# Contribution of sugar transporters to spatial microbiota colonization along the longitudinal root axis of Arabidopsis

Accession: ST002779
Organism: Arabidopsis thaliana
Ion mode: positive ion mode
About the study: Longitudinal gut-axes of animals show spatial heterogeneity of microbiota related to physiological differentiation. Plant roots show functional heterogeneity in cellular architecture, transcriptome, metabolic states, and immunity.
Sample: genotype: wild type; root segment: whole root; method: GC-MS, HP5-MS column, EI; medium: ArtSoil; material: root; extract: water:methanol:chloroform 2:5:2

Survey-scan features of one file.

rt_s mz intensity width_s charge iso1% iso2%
1291 129.041 9.7e3 2 - - -
1291 319.167 9.5e3 2 - - -
1291 103.060 8.8e3 2 1 13 -
1291 169.074 7.4e3 2 - - -
1291 243.126 5.7e3 2 1 28 -
1291 257.124 4.7e3 2 - - -
1291 271.126 4.6e3 2 - - -
1291 320.166 3.4e3 2 - - -
1291 203.098 3.3e3 2 - - -
1291 259.126 2.8e3 2 - - -
1291 273.113 2.7e3 2 1 31 -
1291 305.153 1.3e4 2 1 33 18
1291 289.139 1.1e4 2 - - -
1291 230.123 7.1e3 2 - - -
1291 569.284 6.4e3 2 1 57 30
1291 233.111 5.2e3 2 1 25 -
1291 143.059 5.1e3 2 - - -
1291 293.152 4.8e3 2 - - -
1291 523.276 4.7e3 2 1 42 31
1291 171.089 3.9e3 1 - - -
1291 265.119 3.6e3 2 - - -
1291 291.137 3.5e3 2 1 32 -
1291 116.033 3.0e3 2 - - -
1291 433.224 2.1e4 2 1 41 26
1291 593.284 1.3e4 2 1 48 30
1291 318.160 1.1e4 2 - - -
1291 343.170 6.1e3 2 - - -
1291 683.339 5.0e3 2 1 59 44
1291 199.086 3.0e3 2 - - -
1291 451.231 2.7e3 2 1 41 27
1291 345.159 2.7e3 2 - - -
1292 327.039 6.4e3 9 - - -
1293 267.018 3.6e3 9 - - -
1295 327.042 6.5e3 4 - - -
1297 327.037 5.9e3 2 - - -
1298 133.019 5.9e3 3 - - -
1299 193.003 2.8e3 4 - - -
1300 133.050 2.9e3 2 - - -
1301 327.044 6.2e3 2 - - -
1301 218.111 2.8e3 3 - - -
1301 217.104 1.0e4 11 - - -
1302 361.181 3.9e3 5 - - -
1304 295.114 7.4e3 2 1 26 -
1304 221.092 1.4e4 2 1 24 12
1304 369.136 5.3e3 2 1 39 29
1304 343.042 3.4e3 3 - - -
1310 219.099 5.3e3 2 - - -
1310 450.228 2.4e4 1 1 42 22
1310 169.074 2.3e4 1 1 16 9
1310 243.131 2.0e4 2 1 25 -
1310 271.128 1.7e4 1 1 26 13
1310 309.145 8.6e3 1 1 28 10
1310 131.040 7.9e3 119 - - -
1310 232.104 6.4e3 2 - - -
1310 293.147 5.4e3 2 - - -
1310 133.052 5.2e3 4 - - -
1310 234.115 4.8e3 2 - - -
1310 235.122 4.3e3 1 - - -
1310 236.130 4.2e3 2 - - -
1310 294.131 4.1e3 2 - - -
1310 229.117 3.8e3 2 - - -
1310 231.103 3.6e3 1 - - -
1310 192.096 3.1e3 2 - - -
1311 129.075 1.4e4 2 - - -
1311 129.041 9.9e3 2 - - -
1311 103.060 8.5e3 2 1 14 -
1311 133.020 7.8e3 5 - - -
1311 331.168 7.1e3 2 1 35 -
1311 117.041 6.2e3 2 1 15 -
1311 245.120 4.3e3 2 - - -
1311 229.116 3.4e3 2 - - -
1311 157.073 3.3e3 2 - - -
1311 203.096 3.0e3 2 - - -
1311 343.046 2.9e3 9 - - -
1311 89.044 2.8e3 2 - - -
1311 227.185 4.7e3 2 1 20 -
1311 407.295 3.2e3 2 1 29 -
1312 193.003 3.4e3 14 - - -
1313 231.119 3.5e3 1 - - -
1313 221.094 8.3e3 5 1 22 18
1313 189.083 7.5e3 2 - - -
1313 265.120 6.0e3 2 - - -
1313 306.156 4.1e3 2 - - -
1313 433.224 1.7e4 2 1 39 25
1313 230.123 1.1e4 2 - - -
1313 305.153 1.0e4 2 - - -
1313 318.162 7.1e3 2 - - -
1313 319.168 6.6e3 2 - - -
1313 523.276 5.5e3 2 1 51 30
1313 293.152 5.2e3 2 1 24 -
1313 143.060 3.5e3 4 1 12 -
1313 539.273 3.4e3 2 1 51 -
1313 320.166 3.2e3 2 1 34 -
1313 291.136 3.1e3 2 1 31 -
1313 593.285 2.8e3 2 1 53 32
1313 343.168 4.3e3 2 - - -
1316 343.050 2.8e3 2 - - -
1317 217.098 7.6e3 2 - - -
1319 193.000 3.7e3 2 - - -
1319 133.022 6.1e3 6 - - -
1322 354.181 1.4e4 2 - - -
1322 450.227 5.0e3 4 - - -
1322 279.083 3.7e3 2 - - -
1322 268.026 2.8e3 3 - - -
1322 327.040 8.6e3 25 - - -
1322 343.036 7.6e3 3 - - -
1322 325.001 7.4e3 5 1 32 -
1322 205.059 3.0e3 1 - - -
1323 295.114 1.6e4 2 1 29 21
1323 267.015 1.2e4 5 1 27 -
1323 342.032 1.1e4 4 - - -
1323 369.136 9.9e3 2 1 34 27
1323 401.004 8.5e3 2 1 36 -
1323 265.030 7.0e3 28 - - -
1323 399.021 3.8e3 3 1 42 -
1323 415.053 1.0e4 3 1 39 29
1323 326.982 8.7e3 2 - - -
1323 577.148 3.4e3 2 - - -
1323 339.053 3.3e3 2 - - -
1323 327.981 3.1e3 2 - - -
1323 475.025 2.8e3 2 1 43 -
1323 346.100 2.9e3 11 - - -
1323 193.005 3.9e3 7 - - -
1323 403.041 2.9e3 2 - - -
1324 89.044 2.8e3 2 - - -
1324 229.116 6.1e3 2 - - -
1324 332.171 4.0e3 2 - - -
1324 230.120 3.2e3 2 - - -
1324 243.131 2.3e4 2 1 21 -
1324 129.075 1.5e4 2 - - -
1324 218.116 1.3e4 2 - - -
1324 204.107 1.3e4 3 - - -
1324 319.168 1.3e4 2 1 30 16
1324 331.168 1.1e4 2 - - -
1324 129.041 1.1e4 2 - - -
1324 133.019 1.0e4 7 - - -
1324 103.060 9.1e3 2 1 12 -
1324 117.040 9.1e3 2 - - -
1324 189.077 7.5e3 1 - - -
1324 205.111 6.7e3 1 - - -
1324 133.051 6.2e3 4 - - -
1324 219.112 5.0e3 1 - - -
1324 231.102 4.8e3 1 - - -
1324 245.121 4.6e3 2 - - -
1324 155.089 4.6e3 2 - - -
1324 305.151 4.3e3 2 - - -
1324 143.058 3.9e3 3 - - -
1324 203.100 3.2e3 2 - - -
1324 333.171 2.8e3 2 - - -
1324 69.032 2.7e3 1 - - -
1325 191.098 1.5e4 2 1 21 -
1325 131.040 7.7e3 80 - - -
1325 157.074 6.3e3 2 1 19 -
1325 119.002 3.3e3 23 - - -
1325 203.097 3.1e3 3 - - -
1327 343.041 3.8e3 2 - - -
1327 193.003 4.1e3 8 - - -
1331 217.107 9.4e3 2 - - -
1331 343.047 3.2e3 4 - - -
1332 328.045 3.1e3 3 - - -
1332 467.483 5.1e3 2 - - -
1332 203.099 2.8e3 2 - - -
1332 218.120 6.7e3 3 - - -
1332 129.077 5.8e3 3 - - -
1332 191.097 4.0e3 5 - - -
1333 269.049 2.7e3 3 - - -
1333 133.019 6.3e3 4 - - -
1336 343.048 3.7e3 3 - - -
1336 193.005 3.7e3 4 - - -
1338 343.044 3.4e3 2 - - -
1338 328.043 3.2e3 7 - - -
1338 217.103 9.0e3 4 - - -
1338 378.211 4.4e3 2 1 38 18
1338 450.249 3.6e3 2 - - -
1340 193.003 3.9e3 6 - - -
1342 343.044 3.6e3 2 - - -
1345 217.101 6.6e3 4 - - -
1345 343.045 3.3e3 2 - - -
1345 193.004 4.0e3 7 - - -
1346 267.015 5.2e3 1 - - -
1346 328.039 2.7e3 5 - - -
1346 207.166 3.0e3 4 - - -
1346 403.058 2.7e3 2 - - -
1347 221.092 1.0e4 2 1 23 16
1347 295.114 4.8e3 2 1 28 21
1347 328.045 3.1e3 10 - - -
1347 369.135 3.8e3 2 - - -
1347 329.048 2.7e3 1 - - -
1348 176.992 3.3e3 175 - - -
1349 119.003 3.1e3 63 - - -
1350 329.045 2.8e3 22 - - -
1351 129.067 8.3e3 2 - - -
1351 213.091 3.6e3 2 1 25 20
1351 243.130 2.8e3 2 - - -
1351 217.106 1.1e4 2 - - -
1351 361.180 1.1e4 2 1 35 15
1351 228.115 9.1e3 2 - - -
1351 133.022 7.0e3 27 - - -
1351 202.111 6.1e3 2 - - -
1351 267.017 5.4e3 19 - - -
